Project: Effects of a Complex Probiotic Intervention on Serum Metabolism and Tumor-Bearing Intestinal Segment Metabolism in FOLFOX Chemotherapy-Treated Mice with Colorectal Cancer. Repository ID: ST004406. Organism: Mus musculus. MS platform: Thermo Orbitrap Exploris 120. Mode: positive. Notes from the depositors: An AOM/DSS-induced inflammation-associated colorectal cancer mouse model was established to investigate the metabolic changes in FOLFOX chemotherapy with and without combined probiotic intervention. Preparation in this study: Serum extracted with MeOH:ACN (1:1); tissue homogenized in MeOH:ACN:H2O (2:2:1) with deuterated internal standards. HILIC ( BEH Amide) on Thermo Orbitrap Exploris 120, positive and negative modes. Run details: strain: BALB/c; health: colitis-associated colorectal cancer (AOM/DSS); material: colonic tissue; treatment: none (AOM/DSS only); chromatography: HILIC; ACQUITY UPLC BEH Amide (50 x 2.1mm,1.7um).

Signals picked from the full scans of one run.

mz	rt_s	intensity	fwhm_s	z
259.970	234	6.3e5	3	-
296.087	234	4.5e5	4	-
192.098	234	3.4e5	5	-
272.161	234	3.1e5	4	-
126.102	234	3.0e5	15	-
227.102	234	2.0e5	4	-
147.113	234	2.0e5	14	-
120.081	234	2.0e5	14	-
144.927	234	1.8e5	11	-
312.061	234	1.5e5	3	-
235.092	235	1.5e6	4	1
157.083	235	1.0e6	12	-
332.052	235	8.4e5	3	-
293.044	235	6.7e5	3	-
140.002	235	5.7e5	14	-
302.146	235	2.9e5	4	-
375.187	235	2.6e5	3	-
285.119	235	2.8e6	5	1
316.150	235	1.4e6	3	-
217.082	235	1.1e6	3	-
319.991	235	1.1e6	5	-
298.101	235	6.5e5	3	-
325.999	235	5.3e5	4	-
259.093	235	4.7e5	3	-
104.070	235	4.4e5	15	-
403.230	235	3.6e5	3	-
585.045	235	3.5e5	3	-
84.081	235	3.0e5	15	-
341.973	235	2.7e5	3	-
70.065	235	2.6e5	16	-
386.008	235	2.0e5	4	-
139.050	235	1.6e5	12	-
298.009	236	1.9e6	5	1
519.098	236	1.8e6	3	1
106.050	236	1.5e6	5	-
541.081	236	1.4e6	3	1
242.042	236	1.4e6	5	-
342.166	236	1.4e6	3	1
241.129	236	1.3e6	3	-
205.118	236	1.2e6	3	-
563.063	236	8.6e5	3	-
243.109	236	8.6e5	5	-
173.021	236	7.3e5	5	-
347.204	236	6.5e5	5	-
218.077	236	5.8e5	3	-
389.178	236	5.1e5	3	-
181.028	236	4.9e5	16	-
343.234	236	4.3e5	5	-
188.091	236	3.5e5	3	-
221.077	236	3.5e5	3	-
284.085	236	3.4e5	5	-
598.306	236	3.3e5	7	2
266.123	236	3.3e5	8	-
411.745	236	3.0e5	8	-
474.267	236	2.8e5	4	-
579.036	236	2.5e5	3	-
163.050	236	2.4e5	14	-
98.984	236	2.0e5	3	-
300.059	236	2.0e5	4	-
557.054	236	2.0e5	3	-
346.047	236	1.9e5	9	-
165.066	236	1.9e5	15	-
151.116	236	1.7e5	23	-
364.025	236	1.6e5	4	-
509.055	236	1.6e5	3	-
159.113	236	1.5e5	14	-
334.172	236	1.5e5	3	-
355.092	237	2.6e6	3	1
262.103	237	1.6e6	5	1
231.108	237	1.4e6	4	1
228.027	237	1.2e6	4	-
300.155	237	1.0e6	4	1
122.081	237	8.9e5	7	-
290.207	237	8.0e5	4	-
120.065	237	8.0e5	16	-
322.071	237	6.4e5	5	-
417.209	237	6.4e5	3	-
250.008	237	6.1e5	5	-
258.092	237	5.3e5	5	-
377.074	237	5.3e5	3	-
128.070	237	4.8e5	14	-
258.095	237	4.4e5	5	-
286.139	237	3.9e5	3	-
74.060	237	3.0e5	13	-
210.016	237	2.9e5	4	-
374.240	237	2.9e5	4	-
381.213	237	2.8e5	8	-
320.156	237	2.5e5	4	-
487.072	237	2.4e5	3	-
110.071	237	2.3e5	10	-
545.285	237	1.9e5	3	-
132.066	237	1.9e5	7	-
318.166	237	1.5e5	5	-
87.055	237	1.5e5	14	-
346.118	237	1.5e5	3	-
177.033	237	2.9e6	4	1
114.066	237	2.5e6	14	-
345.084	237	1.6e6	3	1
447.220	237	1.0e6	3	-
323.102	237	9.7e5	4	-
361.058	237	5.4e5	3	-
391.193	237	3.8e5	3	-
343.209	237	3.5e5	5	-
210.133	237	3.1e5	4	-
235.128	237	3.0e5	9	-
367.066	237	2.9e5	3	-
351.097	237	2.7e5	3	-
290.001	237	1.7e5	3	-
216.134	237	1.6e5	13	-
150.112	238	2.5e6	22	-
430.704	238	2.1e6	3	2
262.176	238	1.6e6	3	-
205.082	238	1.6e6	4	-
303.177	238	1.5e6	2	-
116.070	238	1.4e6	15	-
229.118	238	9.8e5	3	-
302.135	238	8.7e5	3	-
303.130	238	6.6e5	3	-
271.103	238	6.1e5	4	-
367.197	238	5.5e5	5	1
288.065	238	4.9e5	5	-
560.079	238	4.5e5	3	-
203.114	238	3.7e5	3	-
341.182	238	3.4e5	11	-
106.086	238	2.6e5	14	-
217.118	238	1.9e5	3	-
411.223	238	1.7e5	5	-
288.130	238	1.6e5	3	-
274.103	239	1.4e6	3	-
369.034	239	7.8e5	3	-
401.984	239	7.2e5	3	-
244.093	239	6.8e5	3	-
309.013	239	6.6e5	4	-
136.061	239	5.9e5	8	-
591.276	239	5.8e5	3	2
164.920	239	4.5e5	2	-
266.160	239	4.2e5	3	-
272.087	239	3.3e5	2	-
304.060	239	3.3e5	3	-
351.024	239	3.0e5	3	-
391.016	239	2.5e5	3	-
249.108	239	2.2e5	5	-
500.058	239	1.7e5	3	-
440.061	239	1.5e5	5	-
144.982	239	1.3e6	50	-
248.021	240	2.2e6	3	-
363.015	240	1.4e6	2	-
593.004	240	1.2e6	2	-
707.998	240	1.1e6	2	-
478.009	240	1.0e6	2	-
230.995	240	7.4e5	2	-
597.959	240	2.2e5	3	-
712.953	240	2.2e5	3	-
482.965	241	2.4e5	3	-
465.925	241	1.7e5	3	-
137.983	241	5.1e5	4	-
565.138	241	2.3e5	4	-
120.956	241	1.5e5	4	-
204.086	242	7.0e5	3	-
608.089	242	3.0e5	3	-
257.932	242	2.9e5	3	-
186.076	242	2.3e5	2	-
240.906	242	1.7e5	3	-
289.151	242	1.7e5	3	-
412.113	242	1.6e5	2	-
293.098	243	2.1e6	4	1
142.938	243	1.5e6	3	-
262.888	243	1.0e6	3	-
278.862	243	8.1e5	3	-
158.912	243	6.6e5	3	-
164.920	243	4.5e5	3	-
202.997	243	3.2e5	3	-
398.811	243	3.2e5	2	-
382.837	243	2.8e5	2	-
219.097	243	2.7e5	3	-
218.974	243	2.7e5	6	-
180.894	243	2.5e5	3	-
304.061	243	2.3e5	5	-
294.835	243	2.1e5	3	-
381.115	243	2.0e5	2	-
276.119	244	2.0e6	4	1
235.092	244	1.3e6	5	1
336.087	244	1.1e6	5	1
242.079	244	8.5e5	5	-
174.087	244	5.5e5	21	-
330.073	244	3.3e5	26	-
275.135	244	3.1e5	3	-
504.241	244	3.0e5	3	-
332.156	244	2.4e5	5	-
418.205	244	2.1e5	3	-
468.020	244	2.0e5	5	-
261.144	244	2.0e5	5	-
249.119	244	2.0e5	7	-
249.108	244	1.9e5	9	-
133.061	244	1.0e6	6	-
256.094	244	9.3e5	5	-
477.005	244	8.9e5	3	-
120.065	244	8.7e5	12	-
154.074	244	8.6e5	8	-
90.055	244	7.9e5	36	-
